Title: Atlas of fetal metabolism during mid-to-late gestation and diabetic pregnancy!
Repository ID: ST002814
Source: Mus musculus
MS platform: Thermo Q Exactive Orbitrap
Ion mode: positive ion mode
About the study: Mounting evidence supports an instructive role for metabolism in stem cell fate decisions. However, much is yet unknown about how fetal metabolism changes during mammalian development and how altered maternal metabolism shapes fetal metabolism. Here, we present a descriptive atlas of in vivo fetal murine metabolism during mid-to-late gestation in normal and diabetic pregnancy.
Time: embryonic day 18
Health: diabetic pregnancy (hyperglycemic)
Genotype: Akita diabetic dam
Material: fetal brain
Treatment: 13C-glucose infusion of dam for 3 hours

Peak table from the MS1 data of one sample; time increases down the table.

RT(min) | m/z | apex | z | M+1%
2.23 | 194.117 | 1.6e5 | - | -
2.23 | 173.128 | 1.5e5 | - | -
2.23 | 212.127 | 9.9e4 | - | -
2.23 | 208.154 | 8.2e4 | - | -
2.23 | 144.065 | 7.4e4 | - | -
2.23 | 100.076 | 6.0e4 | - | -
2.23 | 180.065 | 5.9e4 | - | -
2.23 | 159.101 | 2.8e4 | - | -
2.23 | 354.283 | 2.6e4 | - | -
2.28 | 112.087 | 6.6e4 | - | -
2.28 | 209.068 | 5.9e4 | - | -
2.28 | 134.081 | 4.7e4 | - | -
2.28 | 423.181 | 4.6e4 | - | -
2.28 | 579.367 | 4.3e4 | - | -
2.28 | 225.109 | 2.8e4 | - | -
2.28 | 274.175 | 2.4e4 | - | -
2.28 | 212.052 | 2.1e4 | - | -
2.34 | 190.049 | 6.5e4 | - | -
2.34 | 509.183 | 6.1e4 | - | -
2.34 | 164.066 | 4.5e4 | - | -
2.34 | 132.102 | 3.2e4 | - | -
2.34 | 296.098 | 3.1e4 | - | -
2.34 | 277.118 | 2.6e4 | - | -
2.34 | 230.102 | 2.6e4 | - | -
2.34 | 169.097 | 2.1e4 | - | -
2.39 | 234.133 | 1.0e5 | - | -
2.39 | 591.362 | 3.8e4 | - | -
2.39 | 518.338 | 3.1e4 | - | -
2.39 | 638.335 | 3.0e4 | - | -
2.39 | 836.540 | 2.5e4 | - | -
2.45 | 432.236 | 2.8e4 | - | -
2.45 | 155.081 | 2.3e4 | - | -
2.50 | 176.037 | 9.4e4 | - | -
2.50 | 150.058 | 8.3e4 | - | -
2.50 | 123.040 | 7.1e4 | - | -
2.50 | 243.097 | 4.4e4 | - | -
2.50 | 380.085 | 4.0e4 | - | -
2.50 | 72.044 | 2.8e4 | - | -
2.50 | 214.252 | 2.0e4 | - | -
2.50 | 146.060 | 1.7e4 | - | -
2.50 | 394.351 | 1.7e4 | - | -
2.50 | 257.168 | 1.6e4 | - | -
2.55 | 282.151 | 1.8e5 | - | -
2.55 | 160.096 | 1.3e5 | - | -
2.55 | 404.325 | 1.1e5 | - | -
2.55 | 120.065 | 7.2e4 | - | -
2.55 | 146.980 | 6.1e4 | - | -
2.55 | 124.052 | 4.3e4 | - | -
2.55 | 102.055 | 3.9e4 | - | -
2.55 | 259.164 | 3.6e4 | - | -
2.55 | 175.047 | 3.3e4 | - | -
2.55 | 237.195 | 3.2e4 | - | -
2.55 | 177.065 | 2.3e4 | - | -
2.55 | 136.039 | 2.3e4 | - | -
2.55 | 231.143 | 1.9e4 | - | -
2.55 | 292.226 | 1.4e4 | - | -
2.60 | 144.982 | 1.3e5 | - | -
2.60 | 154.049 | 6.7e4 | - | -
2.60 | 123.019 | 5.4e4 | - | -
2.60 | 280.317 | 3.2e4 | - | -
2.60 | 123.059 | 3.0e4 | - | -
2.60 | 265.079 | 2.8e4 | - | -
2.60 | 194.138 | 2.5e4 | - | -
2.60 | 405.209 | 2.3e4 | - | -
2.60 | 280.162 | 1.6e4 | - | -
2.60 | 225.134 | 1.3e4 | - | -
2.65 | 127.050 | 4.8e4 | - | -
2.65 | 123.069 | 4.2e4 | - | -
2.65 | 476.166 | 2.6e4 | - | -
2.65 | 199.107 | 2.2e4 | - | -
2.65 | 233.091 | 2.0e4 | - | -
2.65 | 150.120 | 1.7e4 | - | -
2.65 | 261.144 | 1.6e4 | - | -
2.71 | 159.112 | 5.8e4 | - | -
2.71 | 161.092 | 4.4e4 | - | -
2.71 | 262.023 | 4.4e4 | - | -
2.71 | 154.990 | 3.6e4 | - | -
2.71 | 434.335 | 2.8e4 | - | -
2.71 | 271.074 | 1.7e4 | - | -
2.71 | 122.081 | 1.4e4 | - | -
2.71 | 258.169 | 1.2e4 | - | -
2.76 | 147.076 | 6.6e4 | - | -
2.76 | 235.117 | 2.9e4 | - | -
2.76 | 167.073 | 1.5e4 | - | -
2.81 | 235.080 | 6.2e4 | - | -
2.81 | 189.123 | 5.9e4 | - | -
2.81 | 170.092 | 3.6e4 | - | -
2.81 | 115.050 | 3.4e4 | - | -
2.81 | 216.066 | 2.2e4 | - | -
2.81 | 279.133 | 2.0e4 | - | -
2.81 | 159.014 | 1.8e4 | - | -
2.87 | 142.086 | 4.8e4 | - | -
2.87 | 282.156 | 4.6e4 | - | -
2.87 | 297.143 | 2.8e4 | - | -
2.87 | 304.299 | 2.6e4 | - | -
2.87 | 269.160 | 1.9e4 | - | -
2.87 | 280.128 | 1.8e4 | - | -
2.87 | 300.200 | 1.4e4 | - | -
2.92 | 219.133 | 5.0e4 | - | -
2.92 | 204.032 | 2.0e4 | - | -
2.92 | 145.097 | 1.7e4 | - | -
2.92 | 148.096 | 1.6e4 | - | -
2.92 | 388.195 | 1.1e4 | - | -
2.97 | 286.102 | 1.3e5 | 1 | 12
2.97 | 168.065 | 9.0e4 | - | -
2.97 | 212.178 | 8.7e4 | - | -
2.97 | 169.060 | 8.2e4 | - | -
2.97 | 235.164 | 5.5e4 | - | -
2.97 | 282.148 | 4.6e4 | - | -
2.97 | 148.133 | 4.0e4 | - | -
2.97 | 236.167 | 3.9e4 | - | -
2.97 | 229.081 | 2.3e4 | - | -
2.97 | 109.032 | 1.8e4 | - | -
2.97 | 308.084 | 1.8e4 | - | -
2.97 | 241.104 | 1.7e4 | - | -
2.97 | 104.099 | 1.6e4 | - | -
2.97 | 180.044 | 1.4e4 | - | -
3.02 | 309.325 | 5.8e4 | 1 | 27
3.02 | 164.037 | 5.7e4 | - | -
3.02 | 377.144 | 3.2e4 | - | -
3.02 | 260.160 | 2.8e4 | - | -
3.02 | 462.150 | 2.5e4 | - | -
3.02 | 223.107 | 2.5e4 | - | -
3.02 | 104.059 | 1.3e4 | - | -
3.02 | 247.128 | 1.2e4 | - | -
3.02 | 231.115 | 1.1e4 | - | -
3.08 | 206.081 | 1.1e5 | 1 | 12
3.08 | 212.010 | 5.7e4 | - | -
3.08 | 154.061 | 4.7e4 | - | -
3.08 | 224.091 | 3.5e4 | - | -
3.08 | 168.101 | 2.7e4 | - | -
3.08 | 305.085 | 2.7e4 | - | -
3.08 | 434.037 | 2.3e4 | - | -
3.08 | 113.071 | 2.2e4 | - | -
3.08 | 181.052 | 1.7e4 | - | -
3.13 | 312.129 | 1.1e5 | - | -
3.13 | 178.053 | 5.2e4 | - | -
3.13 | 219.018 | 2.5e4 | - | -
3.13 | 240.101 | 2.4e4 | - | -
3.13 | 254.101 | 2.2e4 | - | -
3.13 | 81.045 | 1.7e4 | - | -
3.13 | 164.091 | 1.6e4 | - | -
3.13 | 118.068 | 1.5e4 | - | -
3.13 | 316.149 | 1.5e4 | - | -
3.13 | 131.106 | 1.4e4 | - | -
3.13 | 154.086 | 1.1e4 | - | -
3.13 | 386.165 | 1.1e4 | - | -
3.18 | 220.206 | 9.8e4 | - | -
3.18 | 282.334 | 5.2e4 | - | -
3.18 | 264.081 | 4.1e4 | - | -
3.18 | 245.117 | 2.7e4 | - | -
3.18 | 323.094 | 2.3e4 | - | -
3.18 | 225.090 | 1.4e4 | - | -
3.18 | 193.001 | 1.3e4 | - | -
3.18 | 227.211 | 1.3e4 | - | -
3.24 | 258.073 | 1.6e5 | - | -
3.24 | 220.082 | 1.5e5 | - | -
3.24 | 220.155 | 1.2e5 | - | -
3.24 | 453.186 | 9.1e4 | 1 | 20
3.24 | 206.048 | 5.9e4 | - | -
3.24 | 217.082 | 4.9e4 | - | -
3.24 | 276.195 | 4.2e4 | - | -
3.24 | 165.086 | 3.6e4 | - | -
3.24 | 241.092 | 2.6e4 | - | -
3.24 | 220.138 | 2.3e4 | - | -
3.24 | 220.100 | 2.2e4 | - | -
3.24 | 227.102 | 1.7e4 | - | -
3.24 | 118.123 | 1.7e4 | - | -
3.24 | 196.016 | 1.6e4 | - | -
3.24 | 227.200 | 1.4e4 | - | -
3.29 | 220.106 | 1.3e5 | - | -
3.29 | 220.108 | 1.2e5 | - | -
3.29 | 143.081 | 2.6e4 | - | -
3.29 | 215.102 | 1.6e4 | - | -
3.29 | 391.959 | 1.6e4 | - | -
3.29 | 191.102 | 1.5e4 | - | -
3.29 | 238.179 | 1.3e4 | - | -
3.29 | 415.209 | 1.3e4 | - | -
3.29 | 279.100 | 1.3e4 | - | -
3.35 | 221.115 | 5.6e4 | - | -
3.35 | 220.103 | 4.4e4 | - | -
3.35 | 113.035 | 4.0e4 | - | -
3.35 | 220.162 | 3.9e4 | - | -
3.35 | 281.294 | 3.8e4 | - | -
3.35 | 220.072 | 3.2e4 | - | -
3.35 | 265.175 | 1.4e4 | - | -
3.35 | 180.087 | 1.3e4 | - | -
3.35 | 242.138 | 1.1e4 | - | -
3.40 | 461.209 | 1.3e5 | 1 | 19
3.40 | 184.096 | 1.1e5 | - | -
3.40 | 220.126 | 6.4e4 | - | -
3.40 | 220.078 | 6.2e4 | - | -
3.40 | 98.023 | 3.0e4 | - | -
3.40 | 220.135 | 2.8e4 | - | -
3.40 | 134.060 | 2.0e4 | - | -
3.40 | 220.096 | 1.8e4 | - | -
3.40 | 372.076 | 1.7e4 | - | -
3.40 | 171.099 | 1.6e4 | - | -
3.40 | 259.076 | 1.6e4 | - | -
3.40 | 396.915 | 1.3e4 | - | -
3.40 | 218.084 | 1.3e4 | - | -
3.40 | 221.058 | 1.2e4 | - | -
3.40 | 122.060 | 1.1e4 | - | -
3.40 | 84.081 | 1.0e4 | - | -
3.45 | 212.127 | 8.1e4 | - | -
3.45 | 479.190 | 6.7e4 | - | -
3.45 | 271.113 | 2.1e4 | - | -
3.45 | 141.091 | 1.6e4 | - | -
3.45 | 251.077 | 1.6e4 | - | -
3.45 | 268.152 | 1.5e4 | - | -
3.45 | 325.142 | 9.7e3 | - | -
3.51 | 222.121 | 1.5e5 | 1 | 11
3.51 | 220.030 | 1.2e5 | 1 | 12
3.51 | 246.113 | 1.2e5 | 1 | 12
3.51 | 324.090 | 8.6e4 | - | -
3.51 | 114.055 | 6.6e4 | - | -
3.51 | 220.132 | 4.3e4 | - | -
3.51 | 150.112 | 3.1e4 | - | -
3.51 | 390.222 | 3.0e4 | - | -
3.51 | 135.075 | 3.0e4 | - | -
3.51 | 346.072 | 2.7e4 | - | -
3.51 | 269.100 | 2.6e4 | - | -
3.51 | 311.126 | 2.2e4 | - | -
3.51 | 169.085 | 2.2e4 | - | -
3.51 | 175.107 | 1.9e4 | - | -
3.51 | 221.085 | 1.5e4 | - | -
3.51 | 480.229 | 1.4e4 | - | -
3.51 | 268.055 | 1.4e4 | - | -
3.51 | 273.144 | 1.3e4 | - | -
3.51 | 256.175 | 1.2e4 | - | -
3.56 | 256.165 | 1.0e5 | - | -
3.56 | 90.055 | 8.3e4 | - | -
3.56 | 257.112 | 4.1e4 | - | -
3.56 | 342.201 | 3.9e4 | - | -
3.56 | 220.074 | 3.0e4 | - | -
3.56 | 214.068 | 1.8e4 | - | -
3.56 | 346.159 | 1.4e4 | - | -
3.56 | 191.048 | 1.2e4 | - | -
3.56 | 129.066 | 1.0e4 | - | -
3.61 | 146.081 | 1.4e5 | 1 | 11
3.61 | 171.076 | 1.1e5 | - | -
3.61 | 212.060 | 9.9e4 | - | -
3.61 | 200.091 | 7.5e4 | - | -
3.61 | 182.056 | 6.6e4 | - | -
3.61 | 139.050 | 6.5e4 | - | -
3.61 | 182.048 | 5.9e4 | - | -
3.61 | 245.094 | 5.8e4 | 1 | 26
3.61 | 195.096 | 3.2e4 | - | -
3.61 | 176.070 | 2.0e4 | - | -
3.61 | 427.153 | 1.6e4 | - | -
3.61 | 480.193 | 1.6e4 | - | -
3.61 | 95.061 | 1.5e4 | - | -
3.61 | 452.320 | 1.4e4 | - | -
3.61 | 255.144 | 1.4e4 | - | -
3.61 | 240.083 | 1.4e4 | - | -
3.61 | 225.122 | 1.3e4 | - | -
3.61 | 235.169 | 1.2e4 | - | -
3.61 | 270.180 | 1.0e4 | - | -
3.61 | 195.065 | 9.4e3 | - | -
3.67 | 219.141 | 1.7e5 | - | -
3.67 | 192.086 | 1.2e5 | 1 | 16
3.67 | 190.014 | 7.8e4 | - | -
3.67 | 218.102 | 7.3e4 | - | -
3.67 | 185.059 | 6.8e4 | - | -
3.67 | 220.144 | 6.8e4 | - | -
3.67 | 242.112 | 6.1e4 | - | -
3.67 | 211.996 | 5.5e4 | - | -
3.67 | 126.022 | 4.5e4 | - | -
3.67 | 126.066 | 3.2e4 | - | -
3.67 | 271.091 | 3.0e4 | - | -
3.67 | 246.144 | 2.3e4 | - | -
3.67 | 328.138 | 2.2e4 | - | -
3.67 | 234.982 | 1.6e4 | - | -
3.67 | 236.112 | 1.4e4 | - | -
3.67 | 321.164 | 1.1e4 | - | -
3.67 | 193.001 | 1.1e4 | - | -
3.72 | 114.055 | 1.4e5 | - | -
3.72 | 215.138 | 8.3e4 | - | -
3.72 | 276.179 | 5.7e4 | 1 | 18
3.72 | 401.101 | 4.1e4 | - | -
3.72 | 186.075 | 3.2e4 | - | -
3.72 | 258.169 | 2.1e4 | - | -
3.72 | 139.042 | 2.0e4 | - | -
3.72 | 212.072 | 1.9e4 | - | -
3.72 | 188.037 | 1.7e4 | - | -
3.72 | 227.969 | 1.2e4 | - | -
3.72 | 124.039 | 1.2e4 | - | -
3.77 | 333.175 | 8.1e4 | - | -
3.77 | 228.268 | 5.1e4 | - | -
3.77 | 146.117 | 5.0e4 | - | -
3.77 | 283.139 | 1.7e4 | - | -
3.77 | 156.065 | 1.2e4 | - | -
3.82 | 114.080 | 6.7e4 | - | -
3.82 | 114.098 | 6.6e4 | - | -
3.82 | 115.087 | 5.5e4 | - | -
3.82 | 136.048 | 4.0e4 | - | -
3.82 | 253.092 | 3.9e4 | - | -
3.82 | 302.304 | 3.2e4 | - | -
3.82 | 141.084 | 1.4e4 | - | -
3.82 | 352.196 | 1.3e4 | - | -
3.88 | 325.153 | 9.9e4 | - | -
3.88 | 115.063 | 7.1e4 | - | -
3.88 | 227.124 | 4.7e4 | - | -
3.88 | 413.122 | 4.3e4 | - | -
3.88 | 103.054 | 4.3e4 | - | -
3.88 | 149.080 | 4.3e4 | - | -
3.88 | 152.037 | 3.2e4 | - | -
3.88 | 300.288 | 2.6e4 | - | -
3.88 | 279.131 | 2.6e4 | - | -
3.88 | 158.096 | 2.5e4 | - | -
3.88 | 221.148 | 2.0e4 | - | -
3.88 | 198.112 | 1.8e4 | - | -
3.88 | 384.219 | 1.5e4 | - | -
3.88 | 158.124 | 1.5e4 | - | -
3.88 | 262.143 | 1.4e4 | - | -
3.88 | 308.090 | 1.1e4 | - | -
3.93 | 166.060 | 1.8e5 | 1 | 9
3.93 | 212.013 | 1.1e5 | - | -
3.93 | 385.195 | 1.0e5 | 1 | 17
3.93 | 294.153 | 4.6e4 | 1 | 26
3.93 | 355.092 | 4.0e4 | - | -
3.93 | 336.191 | 4.0e4 | - | -
3.93 | 120.045 | 3.6e4 | - | -
3.93 | 128.070 | 2.5e4 | - | -
3.93 | 423.082 | 2.5e4 | - | -
3.93 | 152.056 | 2.4e4 | - | -
3.93 | 252.089 | 2.4e4 | - | -
3.93 | 332.184 | 2.2e4 | - | -
3.93 | 91.054 | 2.1e4 | - | -
3.93 | 189.148 | 2.0e4 | - | -
3.93 | 114.074 | 1.5e4 | - | -
3.93 | 141.021 | 1.4e4 | - | -
3.93 | 278.186 | 1.2e4 | - | -
3.93 | 118.068 | 1.2e4 | - | -
3.99 | 331.164 | 1.7e5 | 1 | 32
3.99 | 404.216 | 1.4e5 | 1 | 24
3.99 | 167.083 | 1.1e5 | - | -
3.99 | 188.067 | 9.0e4 | - | -
3.99 | 181.052 | 8.6e4 | - | -
3.99 | 149.059 | 7.4e4 | - | -
3.99 | 210.050 | 7.3e4 | - | -
3.99 | 103.054 | 7.1e4 | - | -
3.99 | 131.049 | 5.7e4 | - | -
3.99 | 190.086 | 5.6e4 | - | -
3.99 | 212.015 | 5.5e4 | - | -
3.99 | 118.065 | 4.8e4 | - | -
3.99 | 114.035 | 4.4e4 | - | -
3.99 | 170.092 | 4.0e4 | - | -
3.99 | 333.110 | 3.6e4 | - | -
3.99 | 383.180 | 3.4e4 | - | -
3.99 | 207.112 | 3.3e4 | - | -
3.99 | 204.041 | 3.3e4 | - | -
3.99 | 138.054 | 2.9e4 | - | -
3.99 | 77.038 | 2.6e4 | - | -
3.99 | 212.114 | 2.4e4 | - | -
3.99 | 437.168 | 2.3e4 | - | -
3.99 | 447.356 | 2.3e4 | - | -
3.99 | 365.205 | 2.2e4 | - | -
3.99 | 548.294 | 1.9e4 | - | -
3.99 | 172.109 | 1.8e4 | - | -
3.99 | 262.192 | 1.6e4 | - | -
3.99 | 178.035 | 1.3e4 | - | -
3.99 | 317.153 | 1.2e4 | - | -
3.99 | 174.127 | 1.1e4 | - | -
4.04 | 166.030 | 2.0e5 | 1 | 14
4.04 | 228.231 | 1.6e5 | 1 | 13
4.04 | 212.063 | 1.0e5 | - | -
4.04 | 212.084 | 1.0e5 | - | -
4.04 | 166.106 | 1.0e5 | - | -
4.04 | 212.086 | 1.0e5 | - | -
4.04 | 166.095 | 6.9e4 | - | -
4.04 | 184.117 | 5.3e4 | - | -
4.04 | 215.094 | 5.2e4 | - | -
4.04 | 382.199 | 5.0e4 | - | -
4.04 | 472.180 | 3.6e4 | - | -
4.04 | 166.097 | 3.6e4 | - | -
4.04 | 174.075 | 3.4e4 | - | -
4.04 | 114.062 | 3.4e4 | - | -
4.04 | 244.063 | 3.3e4 | - | -
4.04 | 246.133 | 3.0e4 | - | -
4.04 | 352.122 | 2.9e4 | - | -
4.04 | 203.102 | 2.9e4 | - | -
4.04 | 193.133 | 2.6e4 | - | -
4.04 | 326.144 | 2.4e4 | - | -
4.04 | 346.130 | 2.3e4 | - | -
4.04 | 192.167 | 2.1e4 | - | -
4.04 | 212.078 | 2.0e4 | - | -
4.04 | 120.115 | 2.0e4 | - | -
4.04 | 107.049 | 2.0e4 | - | -
4.04 | 327.154 | 1.9e4 | - | -
4.04 | 269.148 | 1.9e4 | - | -
4.04 | 248.063 | 1.7e4 | - | -
4.04 | 257.168 | 1.7e4 | - | -
4.04 | 201.123 | 1.6e4 | - | -
4.04 | 212.123 | 1.5e4 | - | -
4.04 | 371.031 | 1.4e4 | - | -
4.04 | 254.122 | 1.4e4 | - | -
4.04 | 171.120 | 1.3e4 | - | -
4.04 | 541.145 | 1.2e4 | - | -
4.04 | 300.173 | 1.2e4 | - | -
